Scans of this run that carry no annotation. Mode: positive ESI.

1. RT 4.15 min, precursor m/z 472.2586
133.087, 0.048
144.076, 0.024
177.112, 0.022
233.067, 0.022
277.097, 0.019
447.235, 0.026
469.252, 0.056
469.751, 0.040
470.252, 0.030
472.257, 1.000

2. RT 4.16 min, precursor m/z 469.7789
133.084, 1.000
144.076, 0.452
166.088, 0.273
177.112, 0.342
221.140, 0.240
233.074, 0.385
240.110, 0.376
251.084, 0.227
303.108, 0.270
447.238, 0.320

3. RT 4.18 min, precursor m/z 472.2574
144.079, 0.097
469.244, 0.089
469.316, 0.053
472.256, 1.000

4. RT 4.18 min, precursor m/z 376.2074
373.707, 0.170
376.206, 1.000

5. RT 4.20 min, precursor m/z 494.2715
133.085, 0.072
144.076, 0.037
166.092, 0.021
177.110, 0.015
435.215, 0.015
469.246, 0.015
491.261, 0.075
491.766, 0.023
492.257, 0.045
494.271, 1.000

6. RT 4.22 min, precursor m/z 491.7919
133.086, 1.000
144.077, 0.808
166.093, 0.444
177.112, 0.641
221.139, 0.303
284.136, 0.268

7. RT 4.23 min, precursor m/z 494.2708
133.085, 0.075
491.257, 0.064
491.762, 0.068
492.264, 0.058
492.756, 0.041
494.271, 1.000

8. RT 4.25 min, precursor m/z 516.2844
133.085, 0.049
144.076, 0.047
166.089, 0.017
177.112, 0.029
262.129, 0.016
513.276, 0.032
513.776, 0.036
514.273, 0.046
516.283, 1.000

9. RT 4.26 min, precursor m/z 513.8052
133.086, 1.000
144.079, 0.620
166.089, 0.506
177.114, 0.471
188.097, 0.358
218.096, 0.358
221.139, 0.548
262.126, 0.538

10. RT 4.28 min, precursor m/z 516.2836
133.087, 0.065
144.074, 0.055
177.113, 0.051
358.188, 0.055
514.279, 0.044
514.768, 0.047
516.284, 1.000

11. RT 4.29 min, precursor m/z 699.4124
699.414, 1.000
699.868, 0.032

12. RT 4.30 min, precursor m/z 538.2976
133.085, 0.042
134.093, 0.018
144.077, 0.022
177.115, 0.029
535.287, 0.037
535.790, 0.019
536.294, 0.027
538.297, 1.000

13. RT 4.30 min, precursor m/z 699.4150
481.264, 0.014
696.392, 0.012
696.864, 0.014
699.413, 1.000

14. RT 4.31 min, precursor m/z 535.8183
133.087, 1.000
144.075, 0.433
166.082, 0.455
177.111, 0.589
188.106, 0.425

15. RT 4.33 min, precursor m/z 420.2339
418.230, 0.093
420.232, 1.000

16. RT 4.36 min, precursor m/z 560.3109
133.087, 0.054
144.077, 0.036
166.089, 0.030
177.109, 0.048
557.296, 0.044
557.804, 0.032
558.794, 0.029
560.308, 1.000

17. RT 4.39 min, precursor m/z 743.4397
740.392, 0.051
743.439, 1.000

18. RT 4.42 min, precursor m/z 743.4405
743.437, 1.000
743.895, 0.091

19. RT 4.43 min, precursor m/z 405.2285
189.041, 0.055
402.719, 0.063
403.233, 0.134
405.228, 1.000

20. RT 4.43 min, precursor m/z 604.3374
133.085, 0.050
144.077, 0.065
177.111, 0.038
601.822, 0.030
602.323, 0.042
604.335, 1.000

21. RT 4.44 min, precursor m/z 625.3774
622.030, 0.047
625.376, 1.000

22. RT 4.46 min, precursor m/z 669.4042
667.375, 0.026
669.403, 1.000

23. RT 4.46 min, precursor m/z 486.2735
187.134, 0.053
199.097, 0.050
201.117, 0.050
483.274, 0.063
483.775, 0.072
486.273, 1.000

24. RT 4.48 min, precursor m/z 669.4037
667.389, 0.038
669.404, 1.000

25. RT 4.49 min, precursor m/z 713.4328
711.370, 0.040
713.432, 1.000

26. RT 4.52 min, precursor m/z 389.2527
202.107, 0.071
387.199, 0.269
389.250, 1.000

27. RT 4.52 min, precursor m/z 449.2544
133.088, 0.061
446.749, 0.088
447.250, 0.098
449.255, 1.000

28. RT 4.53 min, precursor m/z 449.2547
133.082, 0.038
151.080, 0.045
177.112, 0.045
446.244, 0.039
449.254, 1.000

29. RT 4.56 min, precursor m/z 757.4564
755.425, 0.051
757.454, 1.000

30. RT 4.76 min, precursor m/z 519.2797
331.176, 0.025
519.276, 1.000

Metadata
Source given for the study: Homo sapiens
Mass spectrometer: maXis
Health: no asthma
Material: child mattress dust
Data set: Mattress Dust
